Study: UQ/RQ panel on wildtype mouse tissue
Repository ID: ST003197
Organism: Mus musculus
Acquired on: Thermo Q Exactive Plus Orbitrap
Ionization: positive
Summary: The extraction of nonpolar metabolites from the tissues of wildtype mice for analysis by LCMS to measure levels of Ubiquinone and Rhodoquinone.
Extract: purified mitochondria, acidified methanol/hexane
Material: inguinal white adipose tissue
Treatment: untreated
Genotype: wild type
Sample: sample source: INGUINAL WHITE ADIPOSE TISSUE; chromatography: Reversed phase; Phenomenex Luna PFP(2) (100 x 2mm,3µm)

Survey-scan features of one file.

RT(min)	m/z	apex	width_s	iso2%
5.29	751.718	1.4e4	13	-
5.30	980.278	6.0e4	36	-
5.30	822.732	4.6e4	11	-
5.30	600.475	3.8e4	10	-
5.30	734.710	3.2e4	20	-
5.30	809.586	3.0e4	3	-
5.30	768.675	2.6e4	4	-
5.30	819.629	2.3e4	7	-
5.30	725.658	2.2e4	3	-
5.30	790.720	2.0e4	15	-
5.30	797.706	2.0e4	9	-
5.30	770.671	1.6e4	5	-
5.31	941.783	6.1e4	6	-
5.31	962.772	3.7e4	12	-
5.31	720.692	3.6e4	11	-
5.31	835.596	3.4e4	6	-
5.31	995.816	2.9e4	8	-
5.31	706.691	2.5e4	9	-
5.31	632.557	2.4e4	6	-
5.31	804.267	1.8e4	3	-
5.31	629.490	1.6e4	7	-
5.32	798.707	2.3e4	13	-
5.32	821.739	2.3e4	14	-
5.32	661.499	2.2e4	47	-
5.32	779.725	1.7e4	11	-
5.32	640.584	1.4e4	24	-
5.32	767.523	1.3e4	6	-
5.33	813.641	2.2e4	7	-
5.33	804.731	2.0e4	7	-
5.33	763.684	1.6e4	4	-
5.33	721.686	1.6e4	8	-
5.33	777.750	1.4e4	8	-
5.34	859.699	5.8e4	7	-
5.34	748.708	3.8e4	15	-
5.34	817.697	3.5e4	10	-
5.34	979.693	3.5e4	3	-
5.34	736.660	3.3e4	5	-
5.34	812.729	2.8e4	10	-
5.34	964.814	2.6e4	3	-
5.34	629.498	1.8e4	22	-
5.34	828.703	1.7e4	3	-
5.35	849.746	4.7e4	2	-
5.35	953.696	4.5e4	7	-
5.35	600.490	4.4e4	3	-
5.35	710.515	4.2e4	35	-
5.35	823.726	2.7e4	18	-
5.35	980.715	2.7e4	3	-
5.35	776.735	2.5e4	12	-
5.35	820.768	2.3e4	7	-
5.35	741.605	2.0e4	4	-
5.35	757.576	1.8e4	5	-
5.35	673.524	1.7e4	12	-
5.35	749.553	1.7e4	7	-
5.35	986.833	1.4e4	6	-
5.36	833.709	4.7e4	5	-
5.36	929.690	4.4e4	3	-
5.36	723.493	2.7e4	7	-
5.36	711.634	2.2e4	6	-
5.36	825.725	2.2e4	6	-
5.36	981.706	2.2e4	5	-
5.36	739.662	1.9e4	14	-
5.36	960.841	1.8e4	4	-
5.36	738.669	1.8e4	10	-
5.36	674.509	1.5e4	20	-
5.37	799.698	3.1e4	6	-
5.37	743.627	3.0e4	6	-
5.37	792.742	2.6e4	7	-
5.37	794.619	2.1e4	5	-
5.37	715.576	2.0e4	2	-
5.37	680.670	1.9e4	14	-
5.37	757.674	1.5e4	7	-
5.38	617.593	5.5e4	12	-
5.38	614.487	5.0e4	64	-
5.38	950.754	4.6e4	4	-
5.38	947.749	4.5e4	2	-
5.38	766.533	4.3e4	33	-
5.38	613.491	3.2e4	4	-
5.38	793.598	2.3e4	5	-
5.38	817.471	2.1e4	11	-
5.38	762.550	2.0e4	14	-
5.38	766.705	2.0e4	7	-
5.38	818.716	1.8e4	7	-
5.38	695.444	1.8e4	4	-
5.38	676.656	1.7e4	15	-
5.38	652.636	1.6e4	4	-
5.38	751.708	1.5e4	10	-
5.38	761.579	1.4e4	18	-
5.40	641.479	4.9e4	10	-
5.40	642.501	4.6e4	23	-
5.40	666.698	4.5e4	9	-
5.40	965.677	4.1e4	6	-
5.40	647.419	4.1e4	4	-
5.40	929.664	3.8e4	3	-
5.40	615.495	3.8e4	8	-
5.40	780.682	2.9e4	5	-
5.40	660.494	2.7e4	21	-
5.40	732.544	2.5e4	12	-
5.40	669.617	2.0e4	17	-
5.40	719.545	1.8e4	14	-
5.40	787.619	1.8e4	4	-
5.40	744.592	1.7e4	3	-
5.40	693.464	1.7e4	9	-
5.40	984.824	1.7e4	14	-
5.40	623.386	1.5e4	4	-
5.41	752.512	5.7e4	175	-
5.41	642.371	5.0e4	6	-
5.41	630.623	4.4e4	47	-
5.41	730.423	4.0e4	2	-
5.41	658.635	2.6e4	6	-
5.41	649.434	2.5e4	9	-
5.41	736.681	1.9e4	10	-
5.41	667.686	1.7e4	11	-
5.41	993.691	1.4e4	4	-
5.41	715.585	1.3e4	4	-
5.41	743.431	1.3e4	38	-
5.41	789.606	1.3e4	9	-
5.42	989.694	6.1e4	10	53
5.42	643.513	1.6e4	14	-
5.43	994.798	4.7e4	6	-
5.43	697.561	3.3e4	6	-
5.43	716.553	3.3e4	215	-
5.43	794.756	1.9e4	7	-
5.43	741.663	1.6e4	9	-
5.43	661.647	1.4e4	17	-
5.43	683.641	1.4e4	5	-
5.44	973.727	5.2e4	4	-
5.44	934.704	3.2e4	4	-
5.44	861.614	2.9e4	12	-
5.44	608.628	1.7e4	6	-
5.45	694.681	2.3e4	7	-
5.45	701.584	2.3e4	5	-
5.45	692.686	1.4e4	11	-
5.45	747.549	1.4e4	6	-
5.46	835.585	2.4e4	7	-
5.46	811.729	2.2e4	6	-
5.46	956.801	2.0e4	3	-
5.46	657.503	1.7e4	9	-
5.46	963.722	1.6e4	6	-
5.47	600.467	4.9e4	7	-
5.47	854.733	3.9e4	14	-
5.47	642.513	3.5e4	42	-
5.47	853.763	3.3e4	16	-
5.47	958.825	3.1e4	5	-
5.47	828.719	2.7e4	12	-
5.47	672.629	1.7e4	12	-
5.47	777.743	1.6e4	23	-
5.48	981.653	3.7e4	7	-
5.48	954.796	3.7e4	15	-
5.48	806.754	2.6e4	12	-
5.48	730.562	2.6e4	106	-
5.48	762.558	2.6e4	34	-
5.48	810.722	2.4e4	9	-
5.48	788.596	2.4e4	3	-
5.48	993.669	2.1e4	11	-
5.48	790.588	1.5e4	5	-
5.49	722.491	5.1e4	5	-
5.49	647.495	2.6e4	3	-
5.49	727.465	2.5e4	56	-
5.49	687.432	2.4e4	17	-
5.49	778.734	1.8e4	9	-
5.49	813.718	1.5e4	6	-
5.49	695.672	1.4e4	9	-
5.49	804.740	1.4e4	7	-
5.49	706.508	1.4e4	6	-
5.50	766.529	4.4e4	35	-
5.50	934.825	2.9e4	6	-
5.50	977.717	2.7e4	3	-
5.50	827.715	2.0e4	7	-
5.50	706.698	1.7e4	7	-
5.51	972.795	4.8e4	4	-
5.51	929.794	3.1e4	7	-
5.51	792.758	2.3e4	7	-
5.51	797.719	2.1e4	6	-
5.52	852.769	5.0e4	9	-
5.52	679.677	2.8e4	7	-
5.53	683.633	2.6e4	7	-
5.54	955.714	2.2e4	7	-
5.54	751.529	2.0e4	5	-
5.54	753.676	1.4e4	10	-
5.55	621.431	3.3e4	8	-
5.55	954.778	3.1e4	6	-
5.55	760.576	2.3e4	20	-
5.55	612.505	2.0e4	54	-
5.55	799.707	1.7e4	9	-
5.55	824.748	1.5e4	4	-
5.55	997.819	1.4e4	17	-
5.56	812.630	2.5e4	5	-
5.56	750.723	2.1e4	4	-
5.56	778.745	1.7e4	8	-
5.56	643.522	1.5e4	7	-
5.56	747.536	1.4e4	5	-
5.56	633.450	1.3e4	7	-
5.57	767.533	2.0e4	34	-
5.58	790.694	6.3e4	6	-
5.58	821.657	5.6e4	6	-
5.58	795.636	4.5e4	3	-
5.58	732.543	2.5e4	3	-
5.58	825.719	2.2e4	6	-
5.58	605.407	2.1e4	10	-
5.58	639.657	1.3e4	9	-
5.59	837.624	6.5e4	3	-
5.59	910.701	6.2e4	3	-
5.59	957.662	6.2e4	6	63
5.59	975.740	4.6e4	16	-
5.59	851.745	4.0e4	5	-
5.59	628.606	3.6e4	6	-
5.59	796.656	3.0e4	5	-
5.59	605.534	2.4e4	24	-
5.59	744.577	1.8e4	7	-
5.59	705.509	1.3e4	8	-
5.60	764.685	3.9e4	5	-
5.60	621.448	3.9e4	6	-
5.60	785.592	2.8e4	6	-
5.60	769.620	2.3e4	6	-
5.60	840.651	2.0e4	4	-
5.60	746.557	1.8e4	69	-
5.60	711.587	1.7e4	6	-
5.60	854.586	1.4e4	20	-
5.60	730.696	1.3e4	11	-
5.61	903.779	2.9e4	5	-
5.61	760.580	2.5e4	49	-
5.61	832.767	1.9e4	9	-
5.61	749.722	1.6e4	8	-
5.62	907.744	6.1e4	4	-
5.62	839.659	5.3e4	6	-
5.62	850.762	5.0e4	11	-
5.62	971.791	4.6e4	21	-
5.62	600.474	3.9e4	20	-
5.62	849.777	3.0e4	12	-
5.62	950.812	2.9e4	4	-
5.62	991.712	2.4e4	11	-
5.62	690.671	2.4e4	9	-
5.62	656.515	2.2e4	6	-
5.62	649.437	1.9e4	5	-
5.62	713.442	1.8e4	30	-
5.62	725.678	1.8e4	5	-
5.62	734.708	1.8e4	18	-
5.62	824.732	1.6e4	6	-
5.63	949.780	4.8e4	2	-
5.63	792.598	4.7e4	26	25
5.63	661.509	2.1e4	8	-
5.63	796.542	2.0e4	22	-
5.63	814.654	1.9e4	12	-
5.63	792.753	1.9e4	3	-
5.63	755.693	1.8e4	7	-
5.63	786.603	1.6e4	9	-
5.64	906.776	4.4e4	4	-
5.64	780.712	1.5e4	10	-
5.64	669.516	1.4e4	14	-
5.64	771.650	1.4e4	6	-
5.65	808.707	4.2e4	7	-
5.65	688.525	3.9e4	270	-
5.65	932.802	3.4e4	4	-
5.66	845.731	6.6e4	13	-
5.66	851.755	3.2e4	5	-
5.66	732.538	2.3e4	8	-
5.66	854.735	1.8e4	7	-
5.66	825.738	1.7e4	9	-
5.66	961.720	1.6e4	7	-
5.67	936.704	4.6e4	11	-
5.67	840.763	3.6e4	5	-
5.67	813.655	2.3e4	4	-
5.67	748.549	1.9e4	18	-
5.67	659.512	1.5e4	38	-
5.67	984.689	1.5e4	4	-
5.67	646.643	1.4e4	7	-
5.68	617.520	3.2e4	10	-
5.68	809.715	2.2e4	7	-
5.68	796.526	2.2e4	4	-
5.68	664.655	2.0e4	12	-
5.68	611.617	1.9e4	34	-
5.68	686.202	1.7e4	15	-
5.68	980.749	1.5e4	4	-
5.68	981.743	1.5e4	8	-
5.68	798.724	1.4e4	3	-
5.69	679.482	3.6e4	33	-
5.69	619.530	2.2e4	7	-
5.69	971.849	1.9e4	4	-
5.69	755.680	1.5e4	9	-
5.69	794.756	1.4e4	9	-
5.69	958.828	1.4e4	4	-
5.70	846.738	3.8e4	7	-
5.70	977.751	3.0e4	5	-
5.70	863.779	2.5e4	5	-
5.70	763.555	1.5e4	17	-
5.71	972.820	5.8e4	5	-
5.71	647.417	4.0e4	4	-
5.71	985.673	2.8e4	10	-
5.71	974.825	2.6e4	6	-
5.71	994.725	2.1e4	9	-
5.71	673.649	2.0e4	22	-
5.71	696.653	1.6e4	18	-
5.72	623.506	1.9e4	12	-
5.72	777.581	1.6e4	44	-
5.72	695.445	1.5e4	8	-
5.72	823.743	1.4e4	9	-
5.72	794.614	1.3e4	6	-
5.73	697.649	4.9e4	7	-
5.73	720.729	4.6e4	7	-
5.73	675.666	4.0e4	7	23
5.73	677.473	1.7e4	9	-
5.73	673.531	1.4e4	5	-
5.73	749.747	1.3e4	7	-
5.74	690.522	2.2e4	31	-
5.74	748.756	2.2e4	4	-
5.74	850.770	2.1e4	4	-
5.74	820.772	1.9e4	8	-
5.74	836.575	1.5e4	9	-
5.74	790.745	1.4e4	7	-
5.75	613.615	4.2e4	65	-
5.75	861.703	4.0e4	6	-
5.75	933.698	3.3e4	4	-
5.75	700.558	2.2e4	15	-
5.75	762.729	1.9e4	15	-
5.75	838.747	1.6e4	4	-
5.75	808.740	1.5e4	3	-
5.76	880.799	2.7e4	6	-
5.76	792.756	2.1e4	10	-
5.76	699.408	2.0e4	58	-
5.76	905.651	1.9e4	6	-
5.76	958.678	1.6e4	10	-
5.78	830.737	3.3e4	9	-
5.78	878.663	2.5e4	4	-
5.79	874.680	3.3e4	6	-
5.79	629.500	2.1e4	25	-
5.79	794.605	1.5e4	7	-
5.79	764.563	1.5e4	9	-
5.79	794.749	1.4e4	10	-
5.80	642.371	4.5e4	60	-
5.80	929.761	4.3e4	4	-
5.80	645.501	2.3e4	52	-
5.80	643.516	1.6e4	27	-
5.80	749.548	1.6e4	13	-
5.80	837.599	1.5e4	7	-
5.80	832.632	1.5e4	4	-
5.80	821.783	1.4e4	5	-
5.80	851.652	1.4e4	5	-
5.81	983.674	4.5e4	11	-
5.81	930.818	3.9e4	9	-
5.81	751.530	2.3e4	4	-
5.81	973.803	1.8e4	4	-
5.82	970.705	5.7e4	8	-
5.82	974.818	3.2e4	5	-
5.82	704.519	2.0e4	38	-
5.82	993.719	1.8e4	4	-
5.82	790.756	1.8e4	5	-
5.82	838.760	1.6e4	6	-
5.82	685.203	1.4e4	8	-
5.82	924.282	1.4e4	4	-
5.83	906.813	5.5e4	5	-
5.83	975.803	2.8e4	6	-
5.83	907.795	2.4e4	4	-
5.83	713.439	2.0e4	8	-
5.83	665.584	1.9e4	4	-
5.84	621.631	2.9e4	9	-
5.84	793.591	2.3e4	12	-
5.84	647.497	1.6e4	4	-
5.84	993.708	1.5e4	6	-
5.85	751.521	2.0e4	14	-
5.85	636.667	1.8e4	4	-
5.85	670.419	1.3e4	31	-
5.86	910.754	4.1e4	4	-
5.86	955.724	3.5e4	5	-
5.86	905.818	2.9e4	4	-
5.86	848.787	2.1e4	22	-
5.87	880.767	3.7e4	10	-
5.87	835.559	1.7e4	7	-
5.87	731.502	1.6e4	9	-
5.88	908.786	3.9e4	9	-
5.88	854.752	2.5e4	6	-
5.88	796.527	2.3e4	34	-
5.88	661.503	2.1e4	43	-
5.88	626.395	1.6e4	67	-
5.88	761.579	1.5e4	33	-
5.88	863.623	1.4e4	8	-
5.89	811.566	1.7e4	25	-
5.89	705.521	1.6e4	8	-
5.89	772.618	1.5e4	7	-
5.89	787.608	1.4e4	12	-
5.89	832.636	1.4e4	10	-
5.90	878.720	5.0e4	10	-
5.90	934.680	2.5e4	3	-
5.90	673.522	1.9e4	25	-
5.90	656.525	1.8e4	45	-
5.90	648.425	1.5e4	11	-
5.90	707.705	1.3e4	4	-
5.91	879.757	6.6e4	9	-
5.91	962.675	2.2e4	4	-
5.91	978.850	1.6e4	12	-
5.91	828.718	1.5e4	6	-
5.92	810.548	2.8e4	46	-
5.92	649.431	2.7e4	4	-
5.92	894.829	2.4e4	4	-
5.92	827.728	2.4e4	10	-
5.93	915.714	4.3e4	4	-
5.93	600.492	4.1e4	4	-
5.93	669.420	3.1e4	46	-
5.93	814.634	2.9e4	10	-
5.93	854.740	2.9e4	7	-
5.93	774.586	2.0e4	45	-
